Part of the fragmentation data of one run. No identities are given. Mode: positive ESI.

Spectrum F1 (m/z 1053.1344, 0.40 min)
175.125  13.2 / 372.153  12.1 / 398.992  12.1 / 527.163  14.0 / 541.011  12.7 / 574.014  13.7 / 677.965  22.6 / 789.988  12.7 / 821.129  13.2 / 839.566  13.2 / 887.423  15.4 / 922.008  100.0 / 923.011  17.0 / 938.757  15.4

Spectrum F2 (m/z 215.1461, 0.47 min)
84.866  75.8 / 103.074  72.7 / 105.138  90.9 / 116.072  68.2 / 136.096  75.8 / 139.073  62.1 / 165.054  71.2 / 169.069  100.0 / 171.085  65.1 / 186.075  75.8 / 190.059  74.2 / 191.094  72.7 / 200.118  68.2 / 211.020  72.7

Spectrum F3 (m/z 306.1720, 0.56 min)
86.094  56.7 / 113.076  51.1 / 123.963  72.2 / 133.104  53.3 / 157.130  50.0 / 167.031  56.7 / 175.069  100.0 / 205.138  55.5 / 216.959  55.5 / 219.140  52.2 / 229.108  53.3 / 247.057  53.3 / 251.090  53.3 / 253.112  62.2

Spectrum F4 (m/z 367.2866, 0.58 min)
121.084  56.1 / 142.122  40.5 / 160.055  38.8 / 160.128  38.8 / 161.031  38.8 / 173.161  43.1 / 205.094  46.6 / 206.131  59.5 / 218.173  100.0 / 252.979  44.8 / 285.129  44.0 / 310.852  42.2 / 349.154  40.5 / 365.261  40.5

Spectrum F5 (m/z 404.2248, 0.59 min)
140.048  64.8 / 157.013  66.2 / 188.089  68.9 / 206.142  63.5 / 226.953  66.2 / 228.123  86.4 / 270.175  72.9 / 273.031  71.6 / 275.173  71.6 / 325.236  87.8 / 345.102  60.8 / 364.195  68.9 / 386.208  100.0 / 388.218  60.8

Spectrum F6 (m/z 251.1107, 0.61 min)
107.081  75.9 / 156.074  65.5 / 187.099  70.7 / 189.116  69.0 / 211.031  91.4 / 232.063  63.8 / 232.959  60.3 / 233.022  75.9 / 234.108  75.9 / 235.050  69.0 / 235.114  81.0 / 235.957  93.1 / 249.119  72.4 / 249.143  100.0

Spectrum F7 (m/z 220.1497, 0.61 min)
120.079  86.0 / 122.018  82.5 / 132.052  79.0 / 132.095  100.0 / 139.101  80.7 / 141.091  75.4 / 149.061  82.5 / 158.049  84.2 / 173.132  86.0 / 177.125  79.0 / 202.031  96.5 / 202.073  82.5 / 214.133  96.5 / 218.183  98.2

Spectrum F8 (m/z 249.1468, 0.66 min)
113.103  55.6 / 125.976  60.6 / 132.111  54.5 / 146.077  36.4 / 149.051  40.4 / 187.110  43.4 / 201.121  47.5 / 203.079  100.0 / 211.011  42.4 / 212.085  49.5 / 212.105  44.4 / 229.068  53.5 / 229.180  45.5 / 247.147  39.4

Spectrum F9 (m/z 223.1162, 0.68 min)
109.103  76.5 / 120.078  100.0 / 129.089  60.3 / 131.047  58.8 / 132.043  67.6 / 143.058  61.7 / 161.136  64.7 / 174.991  54.4 / 176.106  75.0 / 179.970  66.2 / 186.076  69.1 / 189.066  89.7 / 203.087  52.9 / 205.103  52.9

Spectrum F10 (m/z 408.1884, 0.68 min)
110.984  35.8 / 118.065  44.8 / 144.090  51.5 / 152.101  32.1 / 170.111  32.1 / 179.032  30.6 / 188.066  28.4 / 188.131  29.1 / 205.101  40.3 / 206.137  100.0 / 228.151  51.5 / 276.131  26.9 / 276.223  38.8 / 353.185  29.1

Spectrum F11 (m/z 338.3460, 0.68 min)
122.082  73.8 / 129.100  83.6 / 133.092  80.3 / 147.056  82.0 / 159.099  75.4 / 170.066  85.3 / 181.045  72.1 / 188.063  83.6 / 205.100  100.0 / 219.051  68.8 / 225.117  93.5 / 228.123  68.8 / 278.055  67.2 / 322.138  72.1

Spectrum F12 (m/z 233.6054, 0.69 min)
82.016  46.7 / 130.054  61.1 / 147.041  53.3 / 149.954  58.9 / 163.983  50.0 / 166.987  56.7 / 183.102  58.9 / 187.074  54.5 / 191.970  48.9 / 217.102  47.8 / 220.139  65.5 / 222.089  55.6 / 231.170  100.0 / 232.072  53.3

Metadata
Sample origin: Homo sapiens
MS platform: maXis
Material: skin swab
Dataset: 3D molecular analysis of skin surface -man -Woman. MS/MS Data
